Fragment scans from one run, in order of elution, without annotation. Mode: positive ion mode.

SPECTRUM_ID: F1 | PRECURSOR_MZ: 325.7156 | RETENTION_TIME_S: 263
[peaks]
116.0693 : 202, 120.0794 : 127, 129.1014 : 999, 130.1048 : 77, 136.0755 : 80, 144.0436 : 57, 146.0603 : 84, 150.0558 : 63, 165.1018 : 93, 166.0851 : 54
169.1331 : 366, 174.0547 : 63, 197.1280 : 141, 211.1431 : 54, 226.1546 : 896, 227.1580 : 72, 244.1652 : 166, 267.1487 : 60, 269.1734 : 468, 277.1557 : 51
283.1438 : 108, 310.1256 : 49
END

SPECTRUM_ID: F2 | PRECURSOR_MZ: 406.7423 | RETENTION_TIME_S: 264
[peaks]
110.0694 : 96, 116.0697 : 320, 129.1013 : 383, 130.0649 : 92, 158.0617 : 85, 169.1330 : 712, 170.1369 : 96, 183.1489 : 83, 197.1290 : 179, 211.1432 : 82
213.0480 : 553, 215.0814 : 120, 226.1544 : 220, 230.1383 : 194, 239.0278 : 86, 265.1158 : 83, 304.1704 : 87, 334.1733 : 96, 341.1940 : 176, 341.6968 : 83
352.1862 : 83, 405.1630 : 999
END

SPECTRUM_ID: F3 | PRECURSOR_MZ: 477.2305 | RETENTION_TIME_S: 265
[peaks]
112.0377 : 31, 116.0671 : 36, 120.0804 : 48, 129.1012 : 104, 130.0640 : 48, 141.0643 : 43, 144.0430 : 44, 155.0808 : 34, 159.0905 : 42, 174.0520 : 35
187.1078 : 37, 188.0701 : 36, 203.1395 : 56, 217.0603 : 32, 229.1540 : 45, 230.1385 : 48, 254.1505 : 96, 396.1937 : 99, 426.2050 : 30, 444.2107 : 69
462.2222 : 40, 477.2303 : 999
END

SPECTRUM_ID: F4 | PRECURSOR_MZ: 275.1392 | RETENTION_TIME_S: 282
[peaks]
101.0582 : 47, 103.0533 : 150, 105.0687 : 90, 111.0424 : 59, 116.0485 : 81, 118.0639 : 37, 120.0800 : 999, 121.0830 : 56, 128.0482 : 52, 130.0637 : 64
132.0107 : 102, 144.0439 : 576, 145.0471 : 77, 153.0446 : 35, 155.0598 : 105, 156.0433 : 66, 165.0457 : 46, 168.0434 : 89, 183.0558 : 55, 193.0396 : 92
211.0502 : 437, 212.0537 : 85
END

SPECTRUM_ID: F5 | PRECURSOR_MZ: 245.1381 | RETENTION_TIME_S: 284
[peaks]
98.0589 : 39, 101.0586 : 202, 103.0533 : 180, 105.0446 : 37, 105.0686 : 999, 106.0721 : 131, 111.0429 : 150, 116.0475 : 36, 118.0425 : 39, 118.0638 : 126
120.0797 : 59, 122.0968 : 37, 129.0541 : 63, 130.0643 : 150, 143.0606 : 55, 144.0451 : 50, 146.0602 : 41, 154.0736 : 65, 160.0213 : 450, 161.0230 : 71
172.1119 : 52, 199.1236 : 245
END

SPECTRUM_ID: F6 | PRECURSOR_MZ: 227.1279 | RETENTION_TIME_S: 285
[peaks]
96.9588 : 158, 97.9690 : 217, 103.0544 : 224, 108.0682 : 165, 111.0418 : 265, 116.0481 : 334, 117.0549 : 303, 117.9335 : 176, 118.0364 : 214, 119.0719 : 224
128.0479 : 424, 128.9371 : 179, 130.0667 : 179, 138.0897 : 313, 144.0438 : 999, 144.0787 : 169, 147.0541 : 176, 155.0599 : 238, 166.9862 : 155, 167.0608 : 193
181.0964 : 496, 210.0039 : 282
END

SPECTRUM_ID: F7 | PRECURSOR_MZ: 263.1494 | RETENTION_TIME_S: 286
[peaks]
97.9675 : 207, 101.0581 : 633, 103.0533 : 366, 104.0513 : 462, 111.0424 : 464, 117.0555 : 128, 120.0800 : 999, 121.0827 : 158, 128.0594 : 146, 129.0552 : 244
129.0664 : 214, 130.0649 : 168, 135.0914 : 248, 143.0601 : 139, 144.0443 : 128, 147.0906 : 161, 156.0801 : 294, 183.0914 : 717, 184.0945 : 239, 203.1543 : 268
249.1600 : 348, 261.1384 : 202
END

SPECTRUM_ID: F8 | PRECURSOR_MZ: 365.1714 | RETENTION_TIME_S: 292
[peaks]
102.0520 : 64, 106.0627 : 65, 110.0683 : 71, 120.0816 : 168, 122.0804 : 165, 123.0905 : 88, 130.0646 : 94, 144.0430 : 999, 155.0678 : 66, 156.0428 : 66
156.0758 : 73, 162.0920 : 71, 166.0846 : 65, 188.0703 : 201, 193.0972 : 86, 213.1024 : 66, 223.0819 : 66, 238.1334 : 101, 239.1472 : 65, 291.0425 : 192
361.1335 : 91, 362.2133 : 67
END

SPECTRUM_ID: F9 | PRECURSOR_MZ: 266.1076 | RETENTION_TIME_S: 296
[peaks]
97.9669 : 70, 103.0533 : 57, 105.0328 : 78, 118.0639 : 68, 120.0801 : 192, 130.0653 : 53, 134.0459 : 304, 135.0479 : 56, 148.0207 : 324, 165.0226 : 61
182.0496 : 999, 183.0507 : 48, 184.0457 : 49, 185.0164 : 119, 199.0320 : 51, 224.0274 : 180, 225.0337 : 46, 226.0435 : 317, 240.0581 : 101, 248.0966 : 77
249.1588 : 50, 266.1063 : 46
END

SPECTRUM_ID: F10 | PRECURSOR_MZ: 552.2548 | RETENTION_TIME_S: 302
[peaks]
102.0547 : 159, 107.0695 : 851, 111.0430 : 226, 120.0791 : 999, 149.0701 : 510, 155.0688 : 226, 156.0727 : 234, 166.0864 : 991, 169.1310 : 187, 175.1187 : 245
197.1267 : 193, 213.1225 : 169, 219.0773 : 434, 251.0822 : 463, 259.1086 : 304, 267.0547 : 247, 281.1132 : 596, 325.1375 : 242, 333.0778 : 159, 365.1701 : 520
421.1289 : 908, 549.2935 : 190
END

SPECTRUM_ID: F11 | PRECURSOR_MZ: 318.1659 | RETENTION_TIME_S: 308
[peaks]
105.0680 : 248, 111.0428 : 262, 120.0798 : 462, 130.0492 : 243, 130.0636 : 531, 130.0835 : 309, 132.0806 : 663, 133.0836 : 304, 144.0442 : 238, 146.0263 : 270
146.0602 : 246, 159.0921 : 484, 174.0210 : 233, 176.0467 : 246, 178.0859 : 431, 222.1269 : 225, 257.0366 : 383, 257.0913 : 233, 293.1390 : 299, 315.0882 : 219
315.1558 : 706, 318.1664 : 999
END

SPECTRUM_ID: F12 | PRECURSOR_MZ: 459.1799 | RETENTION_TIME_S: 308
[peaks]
97.0274 : 69, 98.0587 : 234, 104.0514 : 464, 118.0669 : 46, 120.0799 : 140, 144.0461 : 52, 146.0625 : 999, 147.0662 : 65, 166.0868 : 141, 182.0669 : 56
200.0920 : 72, 208.0972 : 74, 217.1029 : 56, 229.1538 : 116, 230.0835 : 61, 232.0967 : 58, 248.0977 : 81, 291.1334 : 56, 297.1247 : 129, 339.1361 : 267
340.1425 : 64, 375.1366 : 104
END

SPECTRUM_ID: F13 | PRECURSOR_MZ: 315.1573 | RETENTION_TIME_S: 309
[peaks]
103.0526 : 175, 110.0694 : 35, 111.0420 : 43, 119.0847 : 44, 120.0799 : 999, 121.0833 : 106, 122.0656 : 30, 124.0788 : 41, 130.0649 : 97, 132.0802 : 159
133.0835 : 40, 143.0593 : 32, 144.0441 : 92, 159.0905 : 36, 166.0857 : 38, 175.1476 : 56, 178.0883 : 37, 268.1337 : 39
END

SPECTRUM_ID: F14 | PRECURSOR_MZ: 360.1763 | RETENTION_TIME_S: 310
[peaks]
99.0426 : 23, 105.0668 : 14, 111.0426 : 24, 127.0382 : 11, 129.0543 : 16, 130.0643 : 11, 133.0852 : 18, 215.1172 : 29, 228.0883 : 12, 230.1123 : 13
233.1287 : 31, 261.1310 : 12, 299.1755 : 12, 313.1169 : 14, 343.1645 : 16, 349.1857 : 12, 357.1682 : 168, 357.2141 : 12, 357.6700 : 72, 358.0928 : 11
358.1710 : 21, 360.1758 : 999
END

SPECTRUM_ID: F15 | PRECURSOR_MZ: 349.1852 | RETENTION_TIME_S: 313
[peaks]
116.0702 : 347, 118.0634 : 359, 120.0797 : 694, 130.0646 : 999, 132.0796 : 862, 138.0317 : 496, 142.0668 : 282, 144.0440 : 926, 144.0794 : 564, 145.0760 : 793
147.0379 : 477, 147.0893 : 297, 155.0522 : 355, 158.0602 : 332, 159.0566 : 278, 159.0921 : 404, 160.0753 : 400, 170.0593 : 324, 173.0708 : 648, 182.0598 : 374
186.0779 : 355, 334.1180 : 488
END

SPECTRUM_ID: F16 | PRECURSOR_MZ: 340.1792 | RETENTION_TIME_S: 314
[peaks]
98.0949 : 276, 118.0649 : 235, 120.0786 : 260, 128.0485 : 209, 130.0637 : 202, 132.0435 : 268, 133.0855 : 222, 144.0433 : 664, 144.0746 : 274, 144.1007 : 280
146.0601 : 367, 160.0746 : 146, 166.0840 : 142, 174.0548 : 938, 175.0572 : 293, 188.0700 : 603, 189.0430 : 181, 207.0541 : 154, 218.0995 : 151, 337.1702 : 828
337.6712 : 644, 340.1781 : 999
END

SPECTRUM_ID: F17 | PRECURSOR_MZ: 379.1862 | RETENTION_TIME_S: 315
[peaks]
99.0430 : 56, 101.0579 : 56, 107.0696 : 51, 111.0428 : 118, 130.0638 : 55, 132.0451 : 61, 133.0842 : 45, 144.0441 : 52, 146.0592 : 180, 149.0698 : 221
155.0699 : 127, 173.0805 : 249, 174.0548 : 244, 188.0707 : 329, 189.0739 : 50, 193.0975 : 205, 205.0975 : 77, 217.1067 : 107, 227.1180 : 164, 228.1258 : 999
229.1289 : 230, 379.1814 : 229
END

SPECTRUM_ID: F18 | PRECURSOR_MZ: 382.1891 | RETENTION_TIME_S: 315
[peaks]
99.0431 : 12, 107.0690 : 9, 111.0432 : 26, 133.0857 : 23, 149.0705 : 36, 155.0696 : 26, 173.0804 : 60, 175.0561 : 8, 188.0707 : 15, 193.0971 : 47
205.0967 : 8, 208.1027 : 8, 217.1072 : 45, 230.1125 : 9, 252.1277 : 10, 255.1336 : 19, 259.1089 : 13, 365.1708 : 18, 379.1809 : 68, 379.6818 : 41
380.1853 : 12, 382.1888 : 999
END

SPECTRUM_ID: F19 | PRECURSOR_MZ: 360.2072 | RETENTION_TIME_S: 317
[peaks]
99.0428 : 380, 100.0496 : 156, 102.0660 : 119, 111.0429 : 268, 122.0646 : 321, 129.0538 : 119, 131.0695 : 175, 133.0854 : 999, 144.0443 : 92, 144.0771 : 306
155.0699 : 241, 166.0912 : 257, 173.0799 : 115, 175.0957 : 143, 177.1124 : 243, 188.1050 : 86, 196.0865 : 72, 197.1104 : 93, 212.1181 : 135, 219.1215 : 118
337.1673 : 86, 357.1670 : 92
END

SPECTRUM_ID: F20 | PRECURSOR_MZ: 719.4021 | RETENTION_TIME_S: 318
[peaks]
120.0785 : 46, 133.0853 : 204, 137.0582 : 43, 144.0422 : 42, 155.0691 : 43, 177.1115 : 92, 259.1107 : 36, 326.2104 : 43, 519.2043 : 35, 717.3651 : 999
END

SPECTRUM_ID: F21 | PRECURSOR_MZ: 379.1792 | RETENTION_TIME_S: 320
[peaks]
99.0430 : 474, 100.0508 : 244, 101.0578 : 211, 111.0436 : 999, 113.0585 : 137, 120.0799 : 136, 122.0653 : 215, 129.0544 : 332, 130.0643 : 151, 131.0679 : 154
133.0851 : 559, 143.0595 : 189, 144.0787 : 200, 146.0599 : 162, 149.0702 : 797, 155.0691 : 660, 173.0792 : 585, 188.0700 : 160, 193.0977 : 692, 217.1071 : 357
228.1261 : 210, 375.1992 : 349
END

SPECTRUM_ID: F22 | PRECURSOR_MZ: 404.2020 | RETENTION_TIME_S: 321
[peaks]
99.0427 : 13, 133.0850 : 25, 172.0211 : 11, 173.0293 : 9, 177.1111 : 10, 208.1008 : 10, 213.0479 : 309, 214.0510 : 37, 230.1131 : 13, 257.0379 : 100
258.0416 : 10, 401.1940 : 60, 401.6956 : 33, 402.1950 : 11, 404.2017 : 999
END

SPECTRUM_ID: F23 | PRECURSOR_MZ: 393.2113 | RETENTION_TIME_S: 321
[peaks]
99.0427 : 206, 111.0430 : 140, 133.0853 : 351, 144.0762 : 155, 166.0903 : 77, 177.1120 : 99, 186.0881 : 75, 208.1003 : 82, 224.0577 : 215, 229.0434 : 171
242.0680 : 107, 255.0225 : 999, 256.0250 : 196, 257.0356 : 99, 273.0333 : 601, 274.0363 : 117, 275.0472 : 119, 305.1581 : 82, 347.1669 : 94, 349.1841 : 77
391.1935 : 165, 393.2087 : 177
END

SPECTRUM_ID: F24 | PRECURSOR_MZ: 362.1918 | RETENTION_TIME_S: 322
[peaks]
133.0861 : 30, 183.0916 : 30, 212.1180 : 999, 213.1211 : 138, 362.1917 : 279
END

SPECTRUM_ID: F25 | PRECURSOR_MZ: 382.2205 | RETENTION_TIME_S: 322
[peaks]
99.0425 : 288, 100.0502 : 176, 111.0431 : 287, 113.0588 : 80, 122.0645 : 274, 124.0803 : 88, 129.0533 : 109, 131.0699 : 126, 133.0852 : 999, 144.0773 : 332
149.0710 : 79, 155.0696 : 211, 166.0908 : 183, 173.0802 : 175, 175.0963 : 67, 177.1119 : 243, 188.1044 : 93, 193.0977 : 122, 197.1105 : 80, 217.1074 : 144
219.1222 : 93, 247.0531 : 75
END

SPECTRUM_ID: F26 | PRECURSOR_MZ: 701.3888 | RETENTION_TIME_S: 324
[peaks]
110.0695 : 53, 132.1044 : 53, 133.0855 : 60, 168.0491 : 51, 213.1009 : 80, 213.1261 : 57, 273.1223 : 53, 300.1364 : 55, 305.1254 : 67, 315.0512 : 57
325.0248 : 54, 354.1806 : 64, 416.0614 : 53, 428.6554 : 66, 435.4086 : 64, 467.0305 : 73, 482.5229 : 54, 554.5428 : 53, 574.9490 : 53, 697.3575 : 199
698.3642 : 152, 701.3925 : 999
END

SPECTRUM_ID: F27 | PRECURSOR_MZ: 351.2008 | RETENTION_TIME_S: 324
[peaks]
120.0797 : 552, 129.1001 : 216, 130.0660 : 332, 132.0808 : 375, 133.0880 : 245, 135.0897 : 191, 144.0444 : 245, 159.0919 : 263, 188.0673 : 263, 189.1020 : 999
193.0972 : 296, 195.0578 : 364, 201.0997 : 252, 202.1005 : 206, 214.1425 : 231, 221.0941 : 256, 224.0842 : 202, 270.1139 : 350, 304.2028 : 227, 308.1139 : 202
347.1653 : 198, 349.1862 : 202
END

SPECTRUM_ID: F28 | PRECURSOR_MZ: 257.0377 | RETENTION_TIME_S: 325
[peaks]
102.9289 : 213, 103.0526 : 272, 115.0526 : 181, 117.0554 : 227, 118.0640 : 506, 121.0274 : 281, 128.0627 : 218, 129.0682 : 385, 130.0653 : 783, 140.0459 : 171
144.0426 : 211, 144.0821 : 354, 146.0592 : 218, 154.0638 : 160, 155.0676 : 202, 156.0804 : 192, 157.0760 : 506, 170.0968 : 326, 171.0902 : 223, 183.0921 : 999
213.1375 : 964, 239.0274 : 223
END

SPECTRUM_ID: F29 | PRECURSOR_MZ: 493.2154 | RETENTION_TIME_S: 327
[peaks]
361.1736 : 91, 387.1549 : 37, 489.2208 : 830, 490.2238 : 451, 491.2249 : 114, 493.2155 : 999
END

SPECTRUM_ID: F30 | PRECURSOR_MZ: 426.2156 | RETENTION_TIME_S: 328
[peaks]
99.0428 : 9, 111.0427 : 8, 133.0856 : 21, 177.1129 : 7, 208.1013 : 6, 230.1138 : 8, 252.1268 : 6, 274.1399 : 6, 349.1827 : 5, 393.2090 : 7
415.2227 : 14, 423.2077 : 34, 423.7089 : 16, 424.2098 : 8, 426.2154 : 999
END

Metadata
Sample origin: Photorhabdus or Xenorhabdus
Acquired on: impact
Preparation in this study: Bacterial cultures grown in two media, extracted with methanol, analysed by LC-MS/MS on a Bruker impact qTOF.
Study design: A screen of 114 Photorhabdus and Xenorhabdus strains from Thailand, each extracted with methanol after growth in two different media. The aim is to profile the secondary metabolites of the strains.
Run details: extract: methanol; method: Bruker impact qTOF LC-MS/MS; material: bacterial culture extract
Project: PhotoXeno Thai screen
